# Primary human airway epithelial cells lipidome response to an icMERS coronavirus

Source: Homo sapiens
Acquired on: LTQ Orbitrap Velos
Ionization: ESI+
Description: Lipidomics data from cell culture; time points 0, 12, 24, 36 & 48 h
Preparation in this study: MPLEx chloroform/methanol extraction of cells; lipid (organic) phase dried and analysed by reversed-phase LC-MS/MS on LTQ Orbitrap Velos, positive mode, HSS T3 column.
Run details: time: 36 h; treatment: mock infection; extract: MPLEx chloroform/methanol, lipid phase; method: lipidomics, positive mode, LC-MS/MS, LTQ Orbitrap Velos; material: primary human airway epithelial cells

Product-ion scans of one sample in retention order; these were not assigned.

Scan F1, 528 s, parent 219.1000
DOMINANT (above 50% of base peak) at m/z 191.1181 201.1789.
MAJOR (20-50%) at m/z 135.0361 177.1329 192.1483.
MINOR (5-20%) at m/z 149.1167 159.1894 161.1052 163.1772 173.1593 175.1927 177.9963 202.0798.
TRACE (below 5%) at m/z 119.1587 123.1098 137.1042 141.1204 147.1472.

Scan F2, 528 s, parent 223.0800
DOMINANT (above 50% of base peak) at m/z 105.0337.
MINOR (5-20%) at m/z 145.0650 205.1015.
TRACE (below 5%) at m/z 91.0545 107.0495 117.0701 129.0702 165.1277 194.1055 205.1228 205.1587.

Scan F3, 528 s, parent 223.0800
DOMINANT (above 50% of base peak) at m/z 205.1033.
MAJOR (20-50%) at m/z 105.0133 145.0353.
MINOR (5-20%) at m/z 137.0687 147.1658 163.0663 165.1244 167.1010 177.1548 181.0867 187.1842 191.1894 195.1629 207.0580.
TRACE (below 5%) at m/z 127.1459 129.1608 149.0572 151.1991.

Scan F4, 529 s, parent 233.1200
DOMINANT (above 50% of base peak) at m/z 205.1618 215.1500.
MAJOR (20-50%) at m/z 135.0760 149.1260 187.1452.
MINOR (5-20%) at m/z 163.1472 173.1956 175.1558 177.1357 189.1603 191.1368 216.0221.
TRACE (below 5%) at m/z 111.1497 129.0954 147.1223 165.1962 203.2083 218.0423.

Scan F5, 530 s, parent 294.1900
DOMINANT (above 50% of base peak) at m/z 210.1424.
MAJOR (20-50%) at m/z 209.1270 211.2097 276.2101.
MINOR (5-20%) at m/z 192.1998 266.0777 275.3104 277.2067.
TRACE (below 5%) at m/z 174.0970 219.2039 220.2516 236.2227 237.2210.

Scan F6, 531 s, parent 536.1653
DOMINANT (above 50% of base peak) at m/z 299.0619.
MAJOR (20-50%) at m/z 149.0450 281.0513 415.0367.
MINOR (5-20%) at m/z 142.1227 167.0555 221.0845 223.0636 239.0948 341.0179 344.9764 359.0287.
TRACE (below 5%) at m/z 147.0655 160.1332 225.0434 326.9654 355.0688 503.1075.

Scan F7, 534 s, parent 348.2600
DOMINANT (above 50% of base peak) at m/z 348.2650.
MINOR (5-20%) at m/z 264.1343 292.2024 306.1814.
TRACE (below 5%) at m/z 105.0335 123.0805 140.1432 204.1038 211.0966 222.1236 271.1335 281.1166 302.1750 330.2577 331.1532.

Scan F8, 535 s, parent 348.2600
DOMINANT (above 50% of base peak) at m/z 264.1248 292.2809 330.1945 331.1361.
MAJOR (20-50%) at m/z 306.1804.
MINOR (5-20%) at m/z 265.1646 288.2276 313.2690 316.2331 331.7634.
TRACE (below 5%) at m/z 226.1721 227.2095 274.3233 289.0654 304.2458 320.2975 321.1480 333.0083.

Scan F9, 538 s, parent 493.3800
DOMINANT (above 50% of base peak) at m/z 118.0798.
MAJOR (20-50%) at m/z 475.2831.
MINOR (5-20%) at m/z 376.3223 378.3826 433.2241 476.3589.
TRACE (below 5%) at m/z 116.1118 345.1780 377.2589 379.1687 391.2834 421.2847 431.1357 435.2656 447.4294 449.3315 457.3019 458.5572.

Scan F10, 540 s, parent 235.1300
DOMINANT (above 50% of base peak) at m/z 217.2059.
MINOR (5-20%) at m/z 179.0988 189.1527 193.1344.
TRACE (below 5%) at m/z 105.0423 113.0949 135.1461 149.0917 151.1837 163.1839 167.1371 175.1779 177.1776 191.1310 206.2255 207.1866.

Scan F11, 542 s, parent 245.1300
DOMINANT (above 50% of base peak) at m/z 227.1240.
MAJOR (20-50%) at m/z 187.1041 189.0957 203.1054 217.1127.
MINOR (5-20%) at m/z 123.1057 135.1624 149.0503 162.0092 175.0778 185.1441 199.1477 201.1632 209.1932 227.9468.
TRACE (below 5%) at m/z 169.1008 171.1271 213.1389.

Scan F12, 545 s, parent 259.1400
DOMINANT (above 50% of base peak) at m/z 203.1078 217.0928 241.1889.
MAJOR (20-50%) at m/z 185.0692 231.1678 242.1943.
MINOR (5-20%) at m/z 137.1388 149.0670 175.1503 199.0581 201.1354 213.1855 215.2003 223.1907 240.2523.
TRACE (below 5%) at m/z 121.0981 173.1665 217.9422.

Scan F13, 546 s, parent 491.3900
DOMINANT (above 50% of base peak) at m/z 376.3071.
MAJOR (20-50%) at m/z 116.1042.
MINOR (5-20%) at m/z 433.3529 473.3141 474.2920.
TRACE (below 5%) at m/z 371.3237 377.1193 403.1655 431.1571 446.9690 455.2697 456.3382 474.9453.

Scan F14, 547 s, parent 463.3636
DOMINANT (above 50% of base peak) at m/z 376.2599.
MINOR (5-20%) at m/z 106.9084 195.2270 259.1400 291.1848 461.7426.
TRACE (below 5%) at m/z 200.1182 369.4095 421.6702.

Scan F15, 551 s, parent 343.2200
DOMINANT (above 50% of base peak) at m/z 325.1586.
MAJOR (20-50%) at m/z 223.0817.
MINOR (5-20%) at m/z 104.9743 197.0901 207.0582 221.1074 239.1513 240.2197 243.1956 260.1022 265.1553 283.1399 297.2009 307.2085 315.1545 326.2067.
TRACE (below 5%) at m/z 205.0709 286.1998.

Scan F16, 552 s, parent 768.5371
DOMINANT (above 50% of base peak) at m/z 751.6821.
MAJOR (20-50%) at m/z 705.3043 742.1519.
MINOR (5-20%) at m/z 391.4404 393.3597 432.3295 472.8526 515.0015 527.4994 563.9127 668.5000 669.3948 724.0231 762.1378.
TRACE (below 5%) at m/z 257.9498 490.8651 536.0907 629.2137.

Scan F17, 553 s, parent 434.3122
DOMINANT (above 50% of base peak) at m/z 376.3911.
MINOR (5-20%) at m/z 334.7939 416.4727.
TRACE (below 5%) at m/z 257.8439 265.2159 275.0709 279.1418 280.1313 296.9052 318.0561 322.9398 346.2422 383.3792 389.3624 398.4449 417.3589 422.2112.

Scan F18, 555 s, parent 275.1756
DOMINANT (above 50% of base peak) at m/z 275.1769.
MAJOR (20-50%) at m/z 219.0889 257.1702.
MINOR (5-20%) at m/z 149.0742 153.1143 247.2421.
TRACE (below 5%) at m/z 147.0255 157.1570 175.1555 187.0490 191.1011 201.2071 215.2464 217.2132 229.0575 231.2192 233.1948 258.1150.

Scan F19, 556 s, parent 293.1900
DOMINANT (above 50% of base peak) at m/z 209.0967 275.2505.
MAJOR (20-50%) at m/z 210.1429 237.1559.
MINOR (5-20%) at m/z 113.1019 143.1799 145.1202 165.1193 179.0432 187.1312 219.1331 239.2579 247.2908 251.0831 266.2433.
TRACE (below 5%) at m/z 156.0541 185.2063 195.1910.

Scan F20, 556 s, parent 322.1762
DOMINANT (above 50% of base peak) at m/z 304.3017.
MAJOR (20-50%) at m/z 305.3111.
MINOR (5-20%) at m/z 197.1826 202.0656 220.1523 237.2942 238.2310 244.1281 248.2393 262.1888 263.1913 264.1009 266.1981 278.3480 290.1376 292.3148 294.2240 303.1996.

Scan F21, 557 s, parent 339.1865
DOMINANT (above 50% of base peak) at m/z 321.2132.
MAJOR (20-50%) at m/z 322.2318.
MINOR (5-20%) at m/z 105.0818 217.2101 261.2361 279.2527 293.2588 311.2504.
TRACE (below 5%) at m/z 123.0644 183.1914 195.1497 219.2148 235.1664 247.1672 255.2557 281.2528 303.2661 307.3275.

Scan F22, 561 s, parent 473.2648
DOMINANT (above 50% of base peak) at m/z 455.3263.
MAJOR (20-50%) at m/z 413.1859 415.2984 417.3439 456.2396.
MINOR (5-20%) at m/z 283.2135 341.2932 371.1659 372.2696 374.3242 385.2023 427.3296 428.4773 429.2921 437.1584 438.3200 441.3176 454.4771.

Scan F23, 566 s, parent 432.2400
DOMINANT (above 50% of base peak) at m/z 387.2605 415.2975.
MAJOR (20-50%) at m/z 320.8774 322.9648 374.1465 414.2180 432.2460.
MINOR (5-20%) at m/z 281.1495 305.2301 319.0217 319.9486 344.0924 369.2993 372.3838 388.2382 396.0927 397.2474 400.2875.

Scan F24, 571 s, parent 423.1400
DOMINANT (above 50% of base peak) at m/z 377.2972.
MAJOR (20-50%) at m/z 378.2739.
MINOR (5-20%) at m/z 376.3224 405.2585.
TRACE (below 5%) at m/z 306.1719 307.2729 320.2056 321.2431 338.1211 339.2369 361.2859 363.1323 365.3021 379.2000 387.3230 391.2746 404.3344 406.2936.

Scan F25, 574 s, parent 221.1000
DOMINANT (above 50% of base peak) at m/z 203.1741.
MAJOR (20-50%) at m/z 193.1453.
MINOR (5-20%) at m/z 99.1159 117.0439 137.0992 143.0769 161.1461 163.2043 165.1897 203.9824.
TRACE (below 5%) at m/z 129.1022 133.1534 135.0141 151.1258 175.2228 177.1817 179.9554 185.1596.

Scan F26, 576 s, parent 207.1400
DOMINANT (above 50% of base peak) at m/z 129.0466 189.1549.
MAJOR (20-50%) at m/z 91.0800 149.0311 151.0769.
MINOR (5-20%) at m/z 123.1328 133.0522 135.1103 147.0984 161.1585 163.1318 165.1630 179.0997 201.0944.
TRACE (below 5%) at m/z 119.0736 190.0079 203.0864 204.1563.

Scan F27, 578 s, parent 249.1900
DOMINANT (above 50% of base peak) at m/z 231.1661.
MAJOR (20-50%) at m/z 193.1010.
MINOR (5-20%) at m/z 127.0548 132.1265 135.0258 149.0710 175.1495 189.1353 191.0757 203.1461.
TRACE (below 5%) at m/z 105.0966 109.1318 118.1268 151.0660 179.1297 205.1409 217.1305 221.1951.

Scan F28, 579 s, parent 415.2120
DOMINANT (above 50% of base peak) at m/z 119.0919.
MAJOR (20-50%) at m/z 120.0806 296.1693.
MINOR (5-20%) at m/z 127.0514 133.0771 278.1549 280.2711 295.1731 398.3003 399.2286.
TRACE (below 5%) at m/z 134.1221 247.1804 277.1212 279.2004 332.3214 356.3246 381.3384 397.4811.

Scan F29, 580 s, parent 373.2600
DOMINANT (above 50% of base peak) at m/z 355.3436 356.1844.
MINOR (5-20%) at m/z 251.2841 253.1364 271.1725 313.2114 317.2436 327.3348 337.2964 338.3014.
TRACE (below 5%) at m/z 140.1554 261.1404 299.2763 309.2346 310.3143 339.2655 345.2960 357.2635.

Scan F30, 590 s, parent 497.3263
DOMINANT (above 50% of base peak) at m/z 410.2763 419.2474 479.2591.
MAJOR (20-50%) at m/z 401.2449 437.3238 439.4224 465.2027.
MINOR (5-20%) at m/z 299.2477 367.2883 377.3625 381.2844 407.3038 409.3817 423.2850 447.1808 451.3508 453.2735 480.2380.

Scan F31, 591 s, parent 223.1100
DOMINANT (above 50% of base peak) at m/z 205.1136.
MAJOR (20-50%) at m/z 105.0223.
MINOR (5-20%) at m/z 123.1480 129.0824 139.0613 145.0259 147.1261 149.1466 165.0398 167.0841 177.0650 181.1522 187.1637 195.0272 207.0571.
TRACE (below 5%) at m/z 137.0311 153.0819 163.2036.

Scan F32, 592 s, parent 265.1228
DOMINANT (above 50% of base peak) at m/z 105.0238 223.0039 247.1364.
MAJOR (20-50%) at m/z 147.0370 161.0229.
MINOR (5-20%) at m/z 143.0784 145.0691 159.0950 169.0998 189.1809 205.1318 209.0319 219.2510 229.2538 237.1871.
TRACE (below 5%) at m/z 149.1112 167.0617 187.1398.

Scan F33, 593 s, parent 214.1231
DOMINANT (above 50% of base peak) at m/z 158.0473 196.1524.
MINOR (5-20%) at m/z 140.1188 169.1027.
TRACE (below 5%) at m/z 60.0915 72.1062 115.1578 119.9304 126.1310 131.8887 152.1433 159.0630 161.1700 168.1774 172.8201 179.1819 181.1662 185.1753.

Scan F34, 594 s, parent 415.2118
DOMINANT (above 50% of base peak) at m/z 119.0801.
MAJOR (20-50%) at m/z 279.1737 295.1169.
MINOR (5-20%) at m/z 127.0858 247.1253 277.1213 397.3177.
TRACE (below 5%) at m/z 91.0641 133.0108 141.9832 143.0491 151.1162 156.0054 261.1281 293.1314 295.7999 351.2038 383.3427.

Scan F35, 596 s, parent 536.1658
DOMINANT (above 50% of base peak) at m/z 299.0620.
MAJOR (20-50%) at m/z 149.0450 281.0513 415.0367.
MINOR (5-20%) at m/z 167.0556 221.0845 223.0636 239.0948 341.0177 344.9763 359.0287.
TRACE (below 5%) at m/z 102.1278 225.0428 283.0314 297.0835 326.9657 355.0705 503.1060.

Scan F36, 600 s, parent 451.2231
DOMINANT (above 50% of base peak) at m/z 433.2338.
MAJOR (20-50%) at m/z 376.2435 377.3312 387.3338 391.2949 395.1152 434.2977.
MINOR (5-20%) at m/z 351.3096 363.3833 375.2433 378.3019 388.3367 393.2495 407.2604 415.2699.
TRACE (below 5%) at m/z 319.1879 367.1747 405.4866.

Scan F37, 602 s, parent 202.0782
DOMINANT (above 50% of base peak) at m/z 141.1712 142.0230 184.1440.
MAJOR (20-50%) at m/z 185.1141.
MINOR (5-20%) at m/z 156.0419 160.1015 161.0819 168.1917 174.1458 199.1819.
TRACE (below 5%) at m/z 124.0892 132.0141 138.1282 145.1218 157.1381 172.9469 185.9034 200.0688.

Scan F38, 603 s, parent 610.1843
DOMINANT (above 50% of base peak) at m/z 285.0099 299.0621 355.0703.
MAJOR (20-50%) at m/z 149.0451 221.0845 239.0951 281.0512 400.9852 418.9959.
MINOR (5-20%) at m/z 167.0556 225.0431 266.9992 344.9768 415.0360.
TRACE (below 5%) at m/z 91.0576 268.9781 359.0282 385.0929.

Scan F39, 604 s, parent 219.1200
DOMINANT (above 50% of base peak) at m/z 91.1071 201.1172.
MAJOR (20-50%) at m/z 135.1298 149.1122.
MINOR (5-20%) at m/z 141.1116 147.1799 159.1874 163.1721 173.1889 178.0483 191.2137 202.1175.
TRACE (below 5%) at m/z 97.1316 109.0651 121.1433 123.0581 145.1690 176.1834.

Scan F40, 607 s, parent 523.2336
DOMINANT (above 50% of base peak) at m/z 505.2925.
MAJOR (20-50%) at m/z 465.2214.
MINOR (5-20%) at m/z 393.3208 421.3125 435.0646 449.2982 463.3492 487.4220 506.2808.
TRACE (below 5%) at m/z 391.3949 403.3337 407.3036 418.3870 419.4232 461.2803 478.5507 479.3639 517.1074.

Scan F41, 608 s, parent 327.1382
DOMINANT (above 50% of base peak) at m/z 105.0338.
MAJOR (20-50%) at m/z 205.0869.
MINOR (5-20%) at m/z 223.0758 309.1496.
TRACE (below 5%) at m/z 91.0545 95.0494 98.9845 149.0601 177.0549 177.0913 207.0808 221.0969 249.0553 327.1411.

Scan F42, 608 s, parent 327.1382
DOMINANT (above 50% of base peak) at m/z 205.1279.
MAJOR (20-50%) at m/z 105.0490 223.0885 309.2852.
MINOR (5-20%) at m/z 149.1053 207.1138.
TRACE (below 5%) at m/z 197.2247 221.1946 223.9763 231.2495 249.1957 251.0320 267.2957 271.1139 281.2391 291.2963 299.2456 310.2425.

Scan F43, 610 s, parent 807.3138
DOMINANT (above 50% of base peak) at m/z 622.7448 720.6063 789.5623.
MAJOR (20-50%) at m/z 398.4358 415.2125 643.4186 677.5820 713.5686 747.3687 748.6150 763.2996.
MINOR (5-20%) at m/z 379.2861 493.4507 531.4106 695.5648 702.7128 709.5470 751.4641.

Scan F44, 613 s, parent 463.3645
DOMINANT (above 50% of base peak) at m/z 376.2598.
MAJOR (20-50%) at m/z 407.1023.
MINOR (5-20%) at m/z 171.7978 191.8977 275.0068 278.3089 296.1546 351.0386 446.1790 463.3622.
TRACE (below 5%) at m/z 166.0716 186.8211 255.1373.

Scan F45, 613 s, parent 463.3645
DOMINANT (above 50% of base peak) at m/z 376.2784.
MAJOR (20-50%) at m/z 407.1564 446.2205.
MINOR (5-20%) at m/z 390.3806 445.3986.
TRACE (below 5%) at m/z 325.2157 327.1125 377.2845 393.3084 403.2158 404.2532 405.1918 407.9792 417.3553 418.6536 427.3145 431.2729.

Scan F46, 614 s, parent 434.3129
DOMINANT (above 50% of base peak) at m/z 352.1482 376.2602.
MAJOR (20-50%) at m/z 97.0649 350.1321 350.2440 381.3164 398.3130 416.2904.
MINOR (5-20%) at m/z 117.0105 125.1626 180.9733 183.8484 186.9150 266.0939 380.3023 419.2838.

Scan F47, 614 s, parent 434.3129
DOMINANT (above 50% of base peak) at m/z 416.3097.
MAJOR (20-50%) at m/z 376.3271 381.3451 398.2789.
MINOR (5-20%) at m/z 363.3652 378.1502 380.3906 399.3260 417.3111.
TRACE (below 5%) at m/z 265.1346 266.2330 280.1076 300.2966 320.9408 323.0042 350.4034 377.2862 397.4906.

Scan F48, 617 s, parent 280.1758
DOMINANT (above 50% of base peak) at m/z 145.0317 263.1824.
MAJOR (20-50%) at m/z 89.0519 150.9392 207.0950.
MINOR (5-20%) at m/z 206.1665 232.2033 248.1360 261.3101.
TRACE (below 5%) at m/z 105.1311 161.0308 182.1375 184.1732 202.2242 223.0945 234.2315 249.0638 280.1738.

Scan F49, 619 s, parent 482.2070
DOMINANT (above 50% of base peak) at m/z 465.2635.
MAJOR (20-50%) at m/z 464.3829.
MINOR (5-20%) at m/z 358.1202 447.3036 450.3913 463.3724.
TRACE (below 5%) at m/z 340.3024 351.3853 374.2359 381.3351 406.3849 421.4357 422.2416 423.3106 424.3172 437.3388 446.3388 466.0766.

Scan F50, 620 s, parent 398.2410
DOMINANT (above 50% of base peak) at m/z 380.2733 381.2343.
MINOR (5-20%) at m/z 252.2577 278.2031 323.3171 324.2838 335.2862 338.1833 339.1749 340.2938 352.2812 353.2342 363.3143 366.2197 370.2443.
TRACE (below 5%) at m/z 262.0228 336.3261 355.2021.

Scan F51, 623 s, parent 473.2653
DOMINANT (above 50% of base peak) at m/z 455.3408 456.3181.
MAJOR (20-50%) at m/z 397.4425 413.2951 415.4077 438.2857.
MINOR (5-20%) at m/z 225.2374 265.1452 283.2590 371.2874 385.2858 393.3148 410.3992 417.3469 428.3454 429.2214 437.1875 454.4154.

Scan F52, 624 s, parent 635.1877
DOMINANT (above 50% of base peak) at m/z 591.2131 617.3040.
MAJOR (20-50%) at m/z 171.1227 559.4716 561.4744 577.4738 618.4464 633.1434.
MINOR (5-20%) at m/z 260.1392 376.1554 484.7520 495.4617 523.4460 568.1561 575.3470 576.7213 592.0333 599.4260.

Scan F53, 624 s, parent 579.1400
DOMINANT (above 50% of base peak) at m/z 149.0238 193.0501.
MAJOR (20-50%) at m/z 150.0270 194.0533 579.1425.
MINOR (5-20%) at m/z 385.0931 386.0964 534.1132.
TRACE (below 5%) at m/z 121.0288 151.0285 175.0394 195.0551 219.0656 220.0689 344.0857 387.0988 412.1120 535.1154.

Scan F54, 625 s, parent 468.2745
DOMINANT (above 50% of base peak) at m/z 334.1386 390.2007 410.2206 436.1630.
MAJOR (20-50%) at m/z 332.1349 333.1376 384.2310 389.2030 435.1593.
MINOR (5-20%) at m/z 91.0563 105.0333 126.9903 358.8908 380.1006.

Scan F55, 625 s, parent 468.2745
DOMINANT (above 50% of base peak) at m/z 410.4270 436.1911 450.3693 451.3992.
MAJOR (20-50%) at m/z 384.3837 388.3866 390.3277 412.3051 435.2307.
MINOR (5-20%) at m/z 378.4642 389.3238 394.1430 408.4825 423.3194 432.3166 433.4404 434.3251 440.2432.

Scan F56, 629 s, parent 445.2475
DOMINANT (above 50% of base peak) at m/z 429.0992.
MAJOR (20-50%) at m/z 427.1976.
MINOR (5-20%) at m/z 323.2593 341.1086 385.2980 409.3121 428.1601.
TRACE (below 5%) at m/z 207.1058 211.0918 325.2015 339.2711 343.2233 357.3130 387.3495 389.2378 399.3766 410.2901 417.3148.

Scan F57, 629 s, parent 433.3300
DOMINANT (above 50% of base peak) at m/z 397.3358 415.3632.
MINOR (5-20%) at m/z 321.1080 377.1473 379.3989.
TRACE (below 5%) at m/z 269.2502 297.2482 299.2501 323.1371 361.4156 378.1628 388.3300 397.9414 416.2258.

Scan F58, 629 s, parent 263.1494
DOMINANT (above 50% of base peak) at m/z 132.0788 141.0394 217.1351 245.1978.
MAJOR (20-50%) at m/z 105.0511 207.1201.
MINOR (5-20%) at m/z 149.1065 161.1354 163.1783 175.0936 189.1503 205.1373 221.2213 235.1601 244.2005.
TRACE (below 5%) at m/z 177.1519 187.1614 246.0031.

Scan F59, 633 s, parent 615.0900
DOMINANT (above 50% of base peak) at m/z 240.2102 597.5712.
MAJOR (20-50%) at m/z 358.1856 359.1680 376.2985 475.5761 476.5332 502.5696 503.6027 527.4595 571.2932 596.5343.
MINOR (5-20%) at m/z 356.1277 357.1524 495.3893 501.5480 555.5047 595.8041.

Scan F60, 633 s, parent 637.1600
DOMINANT (above 50% of base peak) at m/z 577.1332.
MINOR (5-20%) at m/z 106.9096 113.0600 149.0231 193.0497 593.0561 635.0468.
TRACE (below 5%) at m/z 95.9658 259.3048 260.2065 307.6851 335.9177 440.0995 510.9893.
